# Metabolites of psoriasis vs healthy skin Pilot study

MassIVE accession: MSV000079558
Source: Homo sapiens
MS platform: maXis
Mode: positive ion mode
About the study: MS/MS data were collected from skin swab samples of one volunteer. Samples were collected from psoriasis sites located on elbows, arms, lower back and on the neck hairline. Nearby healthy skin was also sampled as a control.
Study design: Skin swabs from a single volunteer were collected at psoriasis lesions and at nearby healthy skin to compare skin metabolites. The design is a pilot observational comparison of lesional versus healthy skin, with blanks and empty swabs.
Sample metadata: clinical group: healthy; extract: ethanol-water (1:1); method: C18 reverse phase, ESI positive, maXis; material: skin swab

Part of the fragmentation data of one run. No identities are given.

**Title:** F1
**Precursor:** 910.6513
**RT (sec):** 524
[113.1362 17.6]
[120.8415 21.1]
[326.8093 20.5]
[328.2052 22.0]
[413.2651 27.9]
[435.3539 18.8]
[907.5784 25.2]
[907.6238 22.9]
[908.6333 20.8]
[910.6460 100.0]

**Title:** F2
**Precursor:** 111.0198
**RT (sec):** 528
[100.0119 100.0]

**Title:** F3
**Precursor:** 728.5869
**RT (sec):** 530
[133.0886 100.0]
[171.1339 96.0]
[190.9038 91.9]
[321.2236 91.9]
[339.3073 97.3]
[421.4201 78.7]
[676.6077 90.6]
[694.4658 81.3]
[725.4819 96.0]
[726.5705 80.0]

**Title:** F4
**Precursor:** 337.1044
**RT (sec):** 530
[111.0798 25.4]
[195.1627 17.1]
[212.2018 18.4]
[218.8646 17.5]
[294.2247 19.3]
[298.3205 21.9]
[312.8560 24.6]
[319.3061 19.7]
[334.2946 24.1]
[337.1016 100.0]

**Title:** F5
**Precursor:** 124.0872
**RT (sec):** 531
[90.9905 34.3]
[124.0881 100.0]

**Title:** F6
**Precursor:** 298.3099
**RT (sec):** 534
[82.9701 5.2]
[109.1023 8.7]
[184.8876 10.5]
[187.1320 5.5]
[191.2005 4.9]
[252.8743 6.5]
[256.1515 7.7]
[281.1327 4.9]
[283.1496 4.6]
[298.3084 100.0]

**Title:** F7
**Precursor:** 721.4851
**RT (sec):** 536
[155.0758 32.0]
[158.9718 28.8]
[165.0827 28.8]
[283.2624 36.0]
[335.1925 29.7]
[360.3155 31.1]
[416.2347 34.7]
[713.5107 30.6]
[719.5051 76.6]
[721.4848 100.0]

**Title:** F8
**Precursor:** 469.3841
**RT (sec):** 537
[118.0733 7.7]
[163.1421 6.8]
[211.1285 7.2]
[244.8408 6.9]
[270.2397 10.4]
[319.9240 7.1]
[446.2778 7.5]
[451.3442 10.0]
[451.8469 7.3]
[469.3860 100.0]

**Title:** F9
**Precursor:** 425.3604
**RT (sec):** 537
[105.0642 11.5]
[187.2216 11.2]
[218.9202 13.6]
[316.2615 8.6]
[340.0983 9.1]
[372.7990 9.1]
[383.3746 8.4]
[407.3535 10.2]
[409.3339 13.8]
[425.3595 100.0]

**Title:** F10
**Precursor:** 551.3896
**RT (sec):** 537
[107.0871 31.1]
[163.1091 25.6]
[216.9158 26.5]
[239.1247 26.0]
[240.1340 28.6]
[277.2726 31.1]
[280.2629 29.4]
[527.9998 27.3]
[533.3261 26.9]
[551.3893 100.0]

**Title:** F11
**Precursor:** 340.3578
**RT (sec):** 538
[98.9828 11.1]
[130.1261 12.2]
[135.1167 12.4]
[148.9585 14.6]
[150.8716 10.3]
[183.0939 10.5]
[203.0672 12.4]
[267.1939 11.1]
[267.2719 12.2]
[340.3577 100.0]

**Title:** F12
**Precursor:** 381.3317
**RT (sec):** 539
[83.0842 25.8]
[158.9645 23.7]
[184.8860 28.8]
[249.7806 20.2]
[298.0904 27.8]
[338.8260 24.7]
[344.8001 20.2]
[374.8250 30.3]
[379.3222 23.7]
[381.3329 100.0]

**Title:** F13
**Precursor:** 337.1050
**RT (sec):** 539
[135.1190 28.1]
[149.0992 34.3]
[207.0068 23.3]
[239.1264 26.7]
[264.1577 34.3]
[281.2828 20.5]
[294.6919 22.4]
[303.1987 27.6]
[335.1055 25.7]
[337.1045 100.0]

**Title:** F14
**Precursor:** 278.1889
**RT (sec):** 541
[84.0804 39.2]
[140.0674 32.3]
[155.0937 69.2]
[170.9114 41.5]
[197.8746 53.9]
[219.1327 50.0]
[233.1355 33.8]
[234.1302 36.2]
[261.2070 40.8]
[278.1917 100.0]

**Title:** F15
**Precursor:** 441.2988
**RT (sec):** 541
[203.0223 40.3]
[221.1561 51.5]
[316.1777 37.3]
[320.1704 41.8]
[352.6897 38.1]
[383.8041 37.3]
[403.1408 41.8]
[408.2540 38.1]
[425.6594 35.1]
[441.3012 100.0]

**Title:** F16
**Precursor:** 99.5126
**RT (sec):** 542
[99.5115 100.0]

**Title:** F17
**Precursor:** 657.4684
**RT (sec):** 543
[144.8650 6.3]
[211.0922 7.0]
[232.1419 5.7]
[304.0860 6.0]
[412.3631 6.6]
[533.3873 5.5]
[641.4963 5.5]
[655.4526 7.3]
[655.9402 5.8]
[657.4677 100.0]

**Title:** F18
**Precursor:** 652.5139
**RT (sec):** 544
[189.1126 33.6]
[313.2892 24.5]
[383.3610 29.0]
[393.3522 44.1]
[411.3654 100.0]
[429.3723 39.0]
[599.4683 43.8]
[632.6283 22.0]
[650.4916 23.7]
[652.5114 25.0]

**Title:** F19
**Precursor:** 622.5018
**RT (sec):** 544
[140.0697 48.0]
[161.1302 62.4]
[191.0057 43.5]
[282.8191 46.1]
[301.2880 44.2]
[395.3690 66.2]
[396.3695 53.2]
[413.3769 45.5]
[569.4553 100.0]
[595.0094 43.5]

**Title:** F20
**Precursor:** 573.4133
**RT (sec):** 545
[175.1371 14.4]
[196.1336 13.2]
[254.7129 15.4]
[297.1960 14.4]
[317.1744 100.0]
[510.7775 15.0]
[559.0934 12.6]
[570.5266 13.0]
[571.4556 29.2]
[573.4100 59.8]

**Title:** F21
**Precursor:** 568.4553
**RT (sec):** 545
[112.0964 30.3]
[140.0910 36.5]
[167.1075 38.9]
[192.1174 30.3]
[195.1010 69.2]
[242.1584 32.2]
[295.1926 100.0]
[296.1982 43.3]
[527.9995 39.4]
[565.4100 36.1]

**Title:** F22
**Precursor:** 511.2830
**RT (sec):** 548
[97.1051 16.9]
[109.0652 15.3]
[133.0925 21.6]
[142.9382 100.0]
[144.9320 22.5]
[160.9474 21.1]
[216.9281 17.9]
[408.7883 15.8]
[477.4472 18.1]
[511.2842 26.7]

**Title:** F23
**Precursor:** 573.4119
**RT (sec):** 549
[111.0486 20.5]
[317.1729 100.0]
[318.1772 42.0]
[319.1826 21.5]
[528.4911 18.9]
[535.4421 34.8]
[537.4036 19.2]
[570.4033 17.3]
[571.4071 17.3]
[573.4133 78.2]

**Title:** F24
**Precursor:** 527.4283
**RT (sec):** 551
[142.9408 11.5]
[178.0934 8.8]
[197.1538 8.0]
[209.1408 8.9]
[382.3373 10.9]
[487.2823 8.0]
[511.2672 7.7]
[521.0406 7.7]
[525.4137 10.5]
[527.4255 100.0]

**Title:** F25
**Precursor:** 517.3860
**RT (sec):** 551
[93.0828 13.8]
[122.1060 12.8]
[153.1293 16.7]
[195.1353 29.8]
[217.0981 15.3]
[233.1133 43.4]
[236.1330 13.8]
[342.8215 13.0]
[515.3602 21.7]
[517.3883 100.0]

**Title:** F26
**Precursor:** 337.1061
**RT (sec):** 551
[80.9474 40.6]
[111.0821 39.6]
[129.9859 38.7]
[188.9070 42.3]
[191.1624 33.3]
[264.1648 27.0]
[266.1848 52.2]
[296.9047 40.6]
[320.1598 43.2]
[337.1024 100.0]

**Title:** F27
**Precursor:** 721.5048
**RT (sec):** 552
[115.0816 84.2]
[128.9543 92.1]
[383.1188 84.2]
[433.7608 100.0]
[463.2881 77.6]
[495.2666 79.0]
[533.3872 81.6]
[547.3614 92.1]
[660.4691 93.4]
[719.5045 82.9]

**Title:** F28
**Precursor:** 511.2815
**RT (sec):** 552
[142.9388 100.0]
[144.9464 20.9]
[193.1215 35.3]
[211.1368 39.9]
[226.9465 16.6]
[303.1092 17.2]
[418.8332 18.7]
[467.7046 18.4]
[496.2751 18.4]
[511.2814 31.3]

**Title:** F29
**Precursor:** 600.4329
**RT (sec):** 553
[167.0711 38.5]
[173.1328 36.9]
[173.1563 100.0]
[272.2023 70.9]
[317.1772 46.9]
[327.7737 40.2]
[339.2346 47.5]
[345.2200 37.4]
[568.8890 41.3]
[600.4289 52.0]

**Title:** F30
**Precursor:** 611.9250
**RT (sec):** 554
[81.0314 30.4]
[115.1133 27.0]
[173.1574 24.5]
[209.1145 33.2]
[214.1577 37.6]
[243.1804 29.8]
[577.4473 26.7]
[608.9364 57.9]
[609.4439 25.6]
[611.9246 100.0]

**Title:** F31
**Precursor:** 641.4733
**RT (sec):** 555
[194.1975 16.0]
[211.0909 19.4]
[221.1410 15.5]
[255.2267 20.3]
[308.2932 21.4]
[588.5286 16.7]
[606.5349 22.1]
[624.5549 34.4]
[639.4522 34.2]
[641.4767 100.0]

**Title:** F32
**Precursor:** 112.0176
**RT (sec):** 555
[108.5172 100.0]
[109.0194 57.0]

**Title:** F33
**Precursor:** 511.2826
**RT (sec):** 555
[142.9376 100.0]
[205.1065 45.5]
[215.7904 45.5]
[286.8549 46.3]
[326.8096 48.8]
[381.3307 51.2]
[411.2917 43.9]
[412.3810 45.5]
[469.3727 44.7]
[511.2758 51.2]

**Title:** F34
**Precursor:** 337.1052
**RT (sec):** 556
[185.8836 25.7]
[190.9014 25.7]
[241.1694 44.1]
[248.9900 26.3]
[256.3239 30.3]
[279.3064 31.6]
[320.2452 32.2]
[335.1827 27.0]
[335.2270 34.9]
[337.1038 100.0]

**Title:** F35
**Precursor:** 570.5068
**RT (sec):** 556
[117.0929 58.4]
[118.0866 61.6]
[224.2474 60.8]
[264.2723 100.0]
[330.2115 52.0]
[527.9836 52.0]
[552.5062 73.6]
[553.4985 64.8]
[553.5114 51.2]
[568.4450 56.0]

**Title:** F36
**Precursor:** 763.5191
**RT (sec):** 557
[101.0709 100.0]
[101.1066 38.5]
[102.0664 67.4]
[108.0854 39.6]
[163.0055 37.9]
[175.1344 40.8]
[337.1911 44.4]
[339.3007 38.5]
[761.4952 43.2]
[761.5323 60.4]

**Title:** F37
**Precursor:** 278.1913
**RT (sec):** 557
[91.0565 37.4]
[117.0692 32.8]
[155.0863 52.9]
[179.0896 51.2]
[180.0860 36.2]
[205.1039 32.2]
[232.1239 32.2]
[234.1332 30.5]
[239.1638 32.2]
[278.1928 100.0]

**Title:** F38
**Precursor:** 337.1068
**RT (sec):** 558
[169.0297 13.2]
[184.8847 16.4]
[209.1924 18.7]
[239.1698 11.9]
[239.8928 17.0]
[252.8884 11.3]
[276.8796 20.6]
[318.9016 24.8]
[319.2852 11.9]
[337.1047 100.0]

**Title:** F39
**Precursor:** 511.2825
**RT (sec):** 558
[142.9385 100.0]
[160.9495 33.5]
[161.1377 36.5]
[175.1422 39.6]
[212.9789 30.5]
[215.0233 29.4]
[216.9222 53.3]
[306.8915 30.0]
[320.1916 30.0]
[383.3173 30.0]

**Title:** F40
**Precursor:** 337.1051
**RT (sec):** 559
[81.0709 27.2]
[184.9930 27.2]
[185.9785 29.1]
[191.8997 24.9]
[217.0922 24.4]
[269.7612 24.9]
[272.0811 26.8]
[298.0910 35.2]
[335.1499 24.9]
[337.1069 100.0]

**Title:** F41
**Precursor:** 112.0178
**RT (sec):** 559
[74.9339 68.7]
[98.0084 91.0]
[99.8651 25.4]
[109.0196 77.6]
[110.0182 79.1]
[112.0164 100.0]

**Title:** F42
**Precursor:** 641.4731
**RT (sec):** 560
[189.1448 69.1]
[295.2627 60.9]
[339.2970 65.5]
[412.3654 68.2]
[576.4976 100.0]
[630.9750 71.9]
[637.9636 66.4]
[638.4641 87.3]
[638.5588 60.9]
[639.4238 82.7]

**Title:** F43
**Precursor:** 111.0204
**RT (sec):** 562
[92.9542 100.0]
[98.9591 50.7]

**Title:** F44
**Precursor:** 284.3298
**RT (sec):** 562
[118.9652 15.2]
[136.0752 19.4]
[145.0611 14.3]
[182.9919 20.0]
[215.8956 14.9]
[228.8910 19.4]
[235.8913 14.0]
[261.8978 17.9]
[261.9268 15.8]
[284.3319 100.0]

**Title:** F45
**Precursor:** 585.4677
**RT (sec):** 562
[243.1768 14.5]
[247.1735 15.6]
[318.1776 14.3]
[354.2290 14.5]
[397.3423 21.4]
[411.3481 15.4]
[412.3607 17.6]
[538.7073 15.4]
[583.4461 14.8]
[585.4685 100.0]

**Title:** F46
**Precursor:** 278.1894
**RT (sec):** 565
[80.9509 52.2]
[82.9466 41.8]
[117.0669 32.1]
[191.0918 53.0]
[194.9407 47.0]
[215.0931 39.6]
[230.8835 44.0]
[234.1339 71.6]
[256.8899 35.8]
[278.1885 100.0]

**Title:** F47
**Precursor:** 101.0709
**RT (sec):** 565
[98.0083 44.8]
[101.0695 100.0]

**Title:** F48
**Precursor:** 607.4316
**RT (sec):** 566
[85.1005 9.6]
[133.1024 9.3]
[203.1013 8.0]
[215.1483 9.7]
[226.9462 8.2]
[227.1995 12.3]
[572.9209 7.9]
[604.4189 9.2]
[605.4446 11.0]
[607.4337 100.0]

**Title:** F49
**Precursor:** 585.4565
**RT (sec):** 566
[108.9654 10.6]
[169.1199 12.8]
[208.8903 10.2]
[226.9529 10.4]
[274.8091 10.6]
[352.8185 13.5]
[376.7751 10.4]
[411.3629 100.0]
[412.3641 25.9]
[513.2774 11.5]

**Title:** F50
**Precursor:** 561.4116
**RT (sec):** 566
[180.0936 12.6]
[190.9752 11.9]
[206.8753 14.3]
[227.9625 16.1]
[229.9629 15.2]
[521.2029 12.1]
[544.3602 13.7]
[544.5226 16.9]
[559.4034 19.3]
[561.4142 100.0]

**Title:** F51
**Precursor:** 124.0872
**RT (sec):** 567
[123.0908 9.8]
[123.9641 11.2]
[124.0394 9.6]
[124.0871 100.0]

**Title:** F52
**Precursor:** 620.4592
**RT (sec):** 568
[139.0737 34.3]
[169.1226 34.8]
[171.1385 100.0]
[177.1710 36.5]
[212.9496 35.9]
[216.9220 42.5]
[315.2129 42.5]
[571.2331 38.1]
[620.4510 49.7]
[620.4615 73.5]

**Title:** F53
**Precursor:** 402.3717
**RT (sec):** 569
[99.0462 25.9]
[133.0956 35.4]
[162.0094 22.7]
[168.0566 20.9]
[183.0081 31.8]
[266.8271 26.4]
[307.7332 29.5]
[362.7468 20.9]
[382.4069 20.9]
[402.3734 100.0]

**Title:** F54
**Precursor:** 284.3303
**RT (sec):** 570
[126.9687 16.4]
[138.1284 14.5]
[176.1065 14.8]
[216.9398 14.0]
[241.8644 13.7]
[242.1644 12.1]
[243.8937 15.0]
[261.8898 14.0]
[267.9032 15.0]
[284.3292 100.0]

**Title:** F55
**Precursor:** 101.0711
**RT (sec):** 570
[98.0083 50.4]
[101.0727 100.0]

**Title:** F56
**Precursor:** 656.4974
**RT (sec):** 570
[124.0822 20.5]
[127.1524 19.2]
[149.1092 18.2]
[280.1675 18.2]
[331.2778 17.9]
[354.8021 17.2]
[401.2177 20.3]
[411.3577 100.0]
[412.3663 35.9]
[413.3710 21.0]

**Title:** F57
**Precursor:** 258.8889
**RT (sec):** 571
[80.0075 40.1]
[90.9759 100.0]
[174.0915 51.1]
[175.0712 35.8]
[191.0222 29.9]
[208.9136 22.6]
[225.1472 32.1]
[232.1541 38.0]
[253.8979 16.1]
[257.0851 24.1]

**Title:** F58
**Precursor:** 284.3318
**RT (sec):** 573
[80.9532 17.9]
[116.9746 16.0]
[140.0039 16.8]
[180.9193 18.4]
[225.0131 17.1]
[251.1812 15.2]
[251.9000 20.5]
[261.9059 16.0]
[279.9052 24.0]
[284.3315 100.0]

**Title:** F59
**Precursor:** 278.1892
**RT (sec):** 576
[117.0668 48.0]
[155.0859 48.8]
[190.9009 57.7]
[192.0866 52.1]
[193.0936 47.1]
[206.1039 39.8]
[217.0946 51.2]
[233.1335 100.0]
[263.0635 38.2]
[278.1868 93.5]

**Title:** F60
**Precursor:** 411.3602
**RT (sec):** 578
[115.1090 13.0]
[166.1725 14.8]
[184.9058 12.5]
[189.1606 14.1]
[275.2735 11.8]
[309.2024 12.3]
[344.8477 16.9]
[345.0951 14.1]
[352.8005 14.8]
[411.3612 100.0]
